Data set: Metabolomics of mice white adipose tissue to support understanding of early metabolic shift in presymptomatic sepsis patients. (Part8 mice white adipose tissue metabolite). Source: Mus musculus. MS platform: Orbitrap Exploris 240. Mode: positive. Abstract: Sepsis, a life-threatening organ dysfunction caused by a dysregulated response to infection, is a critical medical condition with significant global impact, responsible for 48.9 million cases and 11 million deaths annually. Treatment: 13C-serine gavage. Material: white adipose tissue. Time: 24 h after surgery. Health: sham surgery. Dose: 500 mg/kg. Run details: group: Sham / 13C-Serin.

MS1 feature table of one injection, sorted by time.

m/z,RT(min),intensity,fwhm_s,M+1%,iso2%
203.139,6.14,4.1e5,4,-,-
401.251,6.14,3.4e5,3,-,-
419.244,6.14,3.4e5,3,-,-
637.357,6.14,3.0e5,3,-,-
150.058,6.14,2.6e5,5,-,-
689.682,6.14,2.5e5,3,-,-
685.535,6.14,1.5e5,3,-,-
363.718,6.14,1.4e5,4,-,-
804.290,6.14,1.2e5,3,-,-
689.539,6.14,1.1e5,3,-,-
508.276,6.15,1.2e6,2,-,-
314.181,6.15,1.1e6,3,-,-
297.154,6.15,9.1e5,3,-,-
227.079,6.15,8.1e5,3,-,-
352.187,6.15,5.6e5,3,-,-
598.016,6.15,5.1e5,3,90,-
585.293,6.15,5.1e5,3,84,-
448.764,6.15,4.6e5,3,55,-
449.015,6.15,4.4e5,3,-,-
388.234,6.15,4.2e5,3,-,-
262.119,6.15,4.1e5,3,-,-
563.796,6.15,3.9e5,3,52,-
620.850,6.15,3.5e5,3,65,-
158.027,6.15,2.5e5,72,-,-
685.393,6.15,2.4e5,3,-,-
374.169,6.15,2.2e5,3,-,-
641.341,6.15,2.2e5,3,-,-
334.730,6.15,1.7e5,9,-,-
320.162,6.15,1.5e5,5,-,-
318.166,6.15,1.3e5,3,-,-
387.272,6.16,1.2e6,3,-,-
199.058,6.16,6.1e5,5,-,-
721.410,6.16,5.3e5,3,84,-
435.272,6.16,5.2e5,5,-,-
253.152,6.16,5.1e5,3,-,-
544.277,6.16,3.5e5,2,-,-
305.022,6.16,2.4e5,3,-,-
387.296,6.16,2.3e5,2,-,-
568.291,6.16,2.2e5,3,-,-
331.198,6.16,2.1e5,5,-,-
668.452,6.16,2.0e5,7,-,-
334.479,6.16,1.6e5,7,-,-
141.091,6.16,1.6e5,6,-,-
179.128,6.16,1.2e5,3,-,-
282.170,6.16,1.1e5,3,-,-
302.219,6.18,8.8e5,3,-,-
368.229,6.18,8.3e5,3,18,-
247.165,6.18,5.8e5,5,-,-
546.610,6.18,3.9e5,4,94,-
554.797,6.18,3.8e5,3,78,-
574.617,6.18,3.4e5,3,-,-
708.077,6.18,3.4e5,3,-,-
693.880,6.18,1.3e5,4,-,-
117.055,6.19,1.3e6,4,-,-
541.650,6.19,6.6e5,3,101,-
192.069,6.19,6.2e5,3,-,-
144.066,6.19,4.7e5,3,-,-
156.180,6.19,4.6e5,3,-,-
209.138,6.19,4.4e5,3,-,-
701.380,6.19,2.7e5,3,-,-
433.791,6.19,1.2e5,6,-,-
166.086,6.20,5.5e5,3,-,-
274.176,6.20,3.9e5,3,-,-
374.872,6.20,3.8e5,3,-,-
289.116,6.20,3.8e5,3,-,-
259.105,6.20,2.9e5,3,-,-
185.128,6.20,2.6e5,3,-,-
562.306,6.20,1.8e5,3,-,-
579.799,6.20,1.7e5,3,-,-
477.783,6.20,1.7e5,3,-,-
413.233,6.20,1.4e5,3,-,-
548.182,6.21,1.1e6,3,-,-
766.851,6.21,1.1e6,3,-,-
546.180,6.21,1.1e6,3,-,-
767.052,6.21,9.3e5,3,-,-
639.044,6.21,9.2e5,3,163,-
546.037,6.21,8.5e5,3,-,-
764.249,6.21,8.3e5,3,-,-
767.252,6.21,8.0e5,3,-,-
764.048,6.21,7.8e5,3,-,-
636.707,6.21,7.6e5,3,162,-
548.325,6.21,7.5e5,4,-,-
764.449,6.21,7.5e5,3,-,-
546.322,6.21,7.4e5,4,-,-
763.848,6.21,5.9e5,3,-,-
548.468,6.21,5.5e5,4,-,-
547.896,6.21,5.3e5,3,-,-
373.245,6.21,5.0e5,3,-,-
449.795,6.21,4.9e5,3,-,-
546.466,6.21,4.9e5,3,-,-
958.563,6.21,4.6e5,3,-,-
767.453,6.21,4.5e5,3,-,-
766.651,6.21,4.3e5,3,-,-
954.810,6.21,4.3e5,3,63,-
478.033,6.21,4.1e5,3,-,-
955.057,6.21,3.9e5,3,-,-
764.650,6.21,3.7e5,3,-,-
958.313,6.21,3.4e5,3,92,-
589.986,6.21,3.2e5,3,-,-
569.312,6.21,3.0e5,3,-,-
477.908,6.21,2.8e5,4,-,-
457.254,6.21,2.6e5,3,74,-
171.114,6.21,2.4e5,6,-,-
479.534,6.21,2.3e5,4,92,-
393.727,6.21,2.2e5,3,-,-
954.557,6.21,1.9e5,3,-,-
463.273,6.21,1.7e5,5,-,-
570.655,6.21,1.5e5,3,-,-
555.884,6.21,1.4e5,3,-,-
394.197,6.22,7.0e5,3,-,-
562.995,6.22,6.2e5,3,101,-
407.265,6.22,6.1e5,3,-,-
593.345,6.22,4.9e5,3,119,-
479.660,6.22,4.8e5,4,-,-
305.157,6.22,4.6e5,3,-,-
479.911,6.22,3.8e5,4,-,-
545.894,6.22,3.7e5,3,-,-
265.122,6.22,3.4e5,3,-,-
550.328,6.22,2.9e5,5,-,-
481.412,6.22,2.7e5,3,-,-
769.856,6.22,2.6e5,4,-,-
478.159,6.22,2.5e5,4,-,-
548.612,6.22,2.5e5,3,-,-
769.654,6.22,1.9e5,3,-,-
731.747,6.22,1.6e5,3,-,-
669.711,6.22,1.3e5,5,-,-
177.112,6.22,1.3e5,3,-,-
380.198,6.22,1.3e5,5,-,-
345.213,6.22,1.3e5,7,-,-
648.363,6.22,1.1e5,3,-,-
135.102,6.23,7.0e5,3,-,-
647.398,6.23,6.6e5,3,116,-
550.184,6.23,6.0e5,3,-,-
641.714,6.23,5.2e5,3,-,-
475.241,6.23,4.8e5,2,-,-
550.042,6.23,4.6e5,3,-,-
641.547,6.23,4.1e5,5,88,-
479.785,6.23,3.8e5,5,-,-
73.065,6.23,3.5e5,3,-,-
481.537,6.23,2.8e5,3,-,-
374.238,6.23,2.7e5,3,-,-
549.897,6.23,2.2e5,4,-,-
550.471,6.23,2.0e5,4,-,-
357.212,6.23,2.0e5,7,-,-
576.369,6.23,1.7e5,5,99,-
641.380,6.23,1.7e5,3,-,-
712.037,6.23,1.6e5,2,-,-
711.370,6.23,1.6e5,3,-,-
643.712,6.23,1.4e5,3,-,-
384.582,6.23,1.3e5,3,64,-
326.169,6.23,1.3e5,7,-,-
770.258,6.23,1.1e5,3,-,-
312.153,6.24,3.9e5,2,-,-
304.187,6.24,3.7e5,3,-,-
577.728,6.24,3.5e5,3,-,-
866.898,6.24,2.6e5,3,-,-
456.268,6.24,2.4e5,3,-,-
867.099,6.24,2.1e5,3,-,-
646.380,6.24,2.1e5,3,-,-
552.182,6.24,2.1e5,3,-,-
554.041,6.24,1.9e5,3,-,-
643.878,6.24,1.9e5,3,-,-
626.381,6.24,1.6e5,3,-,-
867.302,6.24,1.3e5,3,-,-
722.750,6.24,1.2e5,3,-,-
500.356,6.25,6.3e5,3,-,-
725.663,6.25,5.1e5,3,-,-
577.929,6.25,4.9e5,3,-,-
580.732,6.25,4.6e5,3,-,-
725.914,6.25,4.3e5,3,-,-
314.208,6.25,4.2e5,3,-,-
722.413,6.25,4.0e5,3,-,-
722.159,6.25,3.8e5,3,-,-
580.932,6.25,3.7e5,3,-,-
578.130,6.25,3.1e5,3,-,-
580.531,6.25,2.8e5,3,-,-
725.413,6.25,2.7e5,3,-,-
332.182,6.25,2.3e5,5,-,-
324.156,6.25,2.2e5,3,-,-
876.898,6.25,2.2e5,3,-,-
876.698,6.25,2.2e5,3,-,-
726.164,6.25,2.2e5,3,-,-
147.076,6.25,2.2e5,3,-,-
343.198,6.25,2.1e5,3,-,-
581.133,6.25,2.1e5,3,-,-
877.099,6.25,2.0e5,3,-,-
782.110,6.25,1.4e5,3,-,-
277.118,6.26,1.3e6,3,-,-
295.129,6.26,1.2e6,3,-,-
274.176,6.26,4.2e5,3,-,-
372.187,6.26,3.7e5,3,-,-
296.158,6.26,3.1e5,6,-,-
239.137,6.26,3.0e5,2,-,-
473.272,6.26,2.4e5,4,-,-
515.794,6.26,2.1e5,3,-,-
721.861,6.26,1.9e5,3,-,-
282.142,6.26,1.7e5,5,-,-
187.144,6.26,1.7e5,3,-,-
317.111,6.26,1.5e5,3,-,-
99.044,6.26,1.2e5,11,-,-
508.272,6.27,4.5e5,3,74,-
157.086,6.27,2.9e5,4,-,-
804.442,6.27,2.7e5,3,-,-
787.431,6.27,2.6e5,3,-,-
892.504,6.27,1.7e5,3,-,-
579.324,6.27,1.6e5,5,-,-
547.292,6.27,1.5e5,3,-,-
460.313,6.27,1.2e5,5,-,-
281.113,6.29,9.8e5,3,-,-
209.138,6.29,6.8e5,3,-,-
500.320,6.29,4.2e5,3,-,-
536.810,6.29,4.0e5,3,-,-
381.211,6.29,3.7e5,3,-,-
320.164,6.29,3.3e5,3,-,-
634.341,6.29,2.6e5,3,66,-
614.865,6.29,2.5e5,3,-,-
615.114,6.29,2.4e5,3,-,-
513.340,6.29,2.2e5,3,-,-
891.110,6.29,1.8e5,3,-,-
428.754,6.29,1.7e5,3,-,-
890.911,6.29,1.6e5,3,-,-
362.192,6.29,1.3e5,5,-,-
819.484,6.29,1.3e5,3,104,-
189.123,6.29,1.3e5,3,-,-
669.629,6.29,1.1e5,3,-,-
683.366,6.30,8.9e5,3,69,-
515.319,6.30,3.8e5,3,-,-
561.317,6.30,2.9e5,3,-,-
560.665,6.30,2.5e5,3,98,-
451.267,6.30,2.2e5,3,-,-
798.079,6.30,1.8e5,3,119,-
709.357,6.30,1.5e5,5,77,-
358.207,6.31,1.3e6,3,16,-
374.228,6.31,7.6e5,3,-,-
527.355,6.31,6.6e5,3,-,-
227.175,6.31,3.9e5,5,-,-
570.804,6.31,3.6e5,3,56,-
330.212,6.31,3.0e5,3,-,-
430.267,6.31,2.8e5,3,-,-
341.181,6.31,2.8e5,3,-,-
502.337,6.31,2.7e5,3,-,-
275.160,6.31,2.6e5,4,-,-
122.096,6.31,2.0e5,3,-,-
302.207,6.32,7.6e5,3,-,-
294.861,6.32,6.4e5,3,48,-
409.208,6.32,4.4e5,3,-,-
169.086,6.32,3.7e5,4,-,-
551.281,6.32,3.6e5,3,84,-
687.033,6.32,3.4e5,3,114,-
213.160,6.32,2.7e5,4,-,-
324.190,6.32,2.5e5,3,-,-
215.092,6.32,1.9e5,4,-,-
540.698,6.32,1.4e5,7,-,-
688.365,6.32,1.4e5,3,-,-
359.265,6.33,6.2e5,3,-,-
513.249,6.33,5.8e5,3,54,-
673.039,6.33,5.7e5,3,120,-
308.160,6.33,5.7e5,3,-,-
368.229,6.33,5.6e5,3,-,-
267.134,6.33,5.0e5,3,-,-
72.081,6.33,4.9e5,3,-,-
758.108,6.33,3.0e5,3,89,-
792.077,6.33,2.8e5,3,86,-
584.334,6.33,2.7e5,3,73,-
950.290,6.33,2.7e5,3,-,-
300.192,6.33,2.4e5,5,-,-
132.102,6.33,2.4e5,5,-,-
540.029,6.33,2.2e5,7,99,-
950.492,6.33,2.1e5,3,-,-
569.084,6.33,2.0e5,3,-,-
950.692,6.33,1.9e5,3,-,-
791.910,6.33,1.7e5,3,178,-
199.144,6.33,1.6e5,5,-,-
629.825,6.33,1.5e5,5,-,-
480.244,6.33,1.4e5,3,-,-
187.096,6.33,1.2e5,6,-,-
295.165,6.34,8.8e5,3,-,-
269.095,6.34,6.1e5,3,-,-
387.272,6.34,5.8e5,2,-,-
259.105,6.34,5.5e5,3,-,-
120.081,6.34,5.3e5,3,-,-
794.413,6.34,4.6e5,3,-,-
794.246,6.34,4.2e5,2,127,-
183.102,6.34,4.1e5,6,-,-
953.294,6.34,3.8e5,3,-,-
953.094,6.34,3.4e5,3,-,-
952.895,6.34,3.2e5,3,-,-
794.747,6.34,3.1e5,3,-,-
953.495,6.34,2.5e5,3,-,-
685.647,6.34,2.4e5,4,-,-
773.409,6.34,1.9e5,3,-,-
685.396,6.34,1.8e5,3,-,-
405.524,6.34,1.5e5,6,-,-
165.091,6.34,1.2e5,7,-,-
278.186,6.35,9.9e5,3,32,-
569.976,6.35,8.7e5,3,105,-
397.262,6.35,5.5e5,2,-,-
378.203,6.35,5.2e5,3,-,-
567.667,6.35,4.4e5,3,95,-
555.364,6.35,3.4e5,3,-,-
460.949,6.35,3.1e5,3,-,-
172.133,6.35,2.7e5,4,-,-
675.418,6.35,2.5e5,3,74,-
580.531,6.35,2.1e5,3,-,-
526.791,6.35,2.1e5,3,-,-
405.274,6.35,2.1e5,6,-,-
353.722,6.35,1.8e5,3,-,-
465.727,6.35,1.7e5,3,-,-
396.250,6.35,1.7e5,4,-,-
755.403,6.35,1.6e5,3,-,-
441.912,6.35,1.4e5,3,-,-
643.901,6.35,1.3e5,3,-,-
149.023,6.35,1.2e5,3,-,-
516.318,6.35,1.2e5,5,-,-
429.603,6.35,1.1e5,4,-,-
726.895,6.36,9.5e5,3,69,-
503.325,6.36,8.7e5,3,29,36
450.614,6.36,8.3e5,3,80,-
156.138,6.36,5.9e5,2,-,-
583.535,6.36,4.6e5,2,-,-
725.663,6.36,4.4e5,3,-,-
167.107,6.36,3.8e5,5,-,-
573.814,6.36,3.7e5,3,70,-
729.167,6.36,3.6e5,3,-,-
583.735,6.36,3.6e5,3,-,-
393.213,6.36,3.4e5,4,-,-
550.980,6.36,3.4e5,3,64,-
421.281,6.36,3.3e5,5,-,-
407.767,6.36,3.2e5,3,-,-
671.390,6.36,3.0e5,3,-,-
580.931,6.36,3.0e5,3,-,-
580.732,6.36,3.0e5,2,-,-
577.299,6.36,2.8e5,3,-,-
418.265,6.36,2.6e5,3,-,-
654.369,6.36,2.6e5,3,-,-
725.413,6.36,2.2e5,3,115,-
415.195,6.36,2.2e5,3,-,-
590.333,6.36,2.1e5,3,67,-
611.085,6.36,2.1e5,3,-,-
85.065,6.36,1.8e5,8,-,-
185.117,6.36,1.7e5,4,-,-
737.884,6.36,1.6e5,5,65,-
478.086,6.36,1.5e5,3,-,-
697.373,6.36,1.4e5,3,-,-
729.667,6.36,1.3e5,3,-,-
252.166,6.37,5.2e5,3,20,-
500.356,6.37,4.7e5,3,28,-
728.918,6.37,4.2e5,3,80,-
474.293,6.37,2.9e5,3,-,-
696.373,6.37,2.7e5,3,98,-
505.777,6.37,2.3e5,3,-,-
826.124,6.37,2.2e5,2,-,-
225.110,6.37,2.2e5,5,-,-
250.681,6.37,1.9e5,3,-,-
705.887,6.37,1.6e5,3,-,-
768.414,6.37,1.4e5,4,-,-
261.144,6.37,1.3e5,3,-,-
188.152,6.39,8.5e5,3,-,-
329.150,6.39,7.0e5,2,-,-
333.156,6.39,5.8e5,3,-,-
253.164,6.39,5.5e5,5,-,-
416.213,6.39,3.7e5,2,-,-
608.338,6.39,3.4e5,3,89,-
461.926,6.39,2.5e5,3,-,-
418.908,6.40,3.7e5,3,71,-
433.225,6.40,3.6e5,3,-,-
634.315,6.40,3.3e5,3,102,-
360.729,6.40,3.1e5,3,-,-
366.202,6.40,3.0e5,3,-,-
613.194,6.40,2.1e5,3,69,-
102.091,6.40,2.0e5,6,-,-
735.831,6.40,1.9e5,3,-,-
396.213,6.40,1.7e5,3,-,-
403.219,6.40,1.4e5,5,-,-
264.873,6.40,1.2e5,25,-,-
199.097,6.40,1.1e5,5,-,-
574.649,6.41,6.5e5,3,112,-
520.296,6.41,3.7e5,3,83,-
419.775,6.41,3.4e5,3,78,-
756.416,6.41,2.8e5,3,-,-
379.221,6.41,2.4e5,3,-,-
613.026,6.41,1.4e5,3,145,-
735.631,6.41,1.3e5,3,-,-
657.887,6.42,7.5e5,3,-,-
657.636,6.42,4.2e5,3,119,-
317.093,6.42,4.1e5,3,-,-
558.283,6.42,3.0e5,3,-,-
658.389,6.42,2.6e5,3,-,-
430.262,6.42,2.2e5,3,-,-
876.846,6.42,1.7e5,3,-,-
478.975,6.42,1.3e5,5,88,-
302.207,6.43,7.7e5,5,13,-
614.999,6.43,5.0e5,3,-,-
306.145,6.43,4.2e5,3,-,-
324.189,6.43,3.8e5,5,-,-
173.081,6.43,3.3e5,3,-,-
673.368,6.43,2.6e5,3,-,-
350.207,6.43,2.2e5,3,-,-
115.075,6.43,2.0e5,16,-,-
838.817,6.43,1.3e5,3,-,-
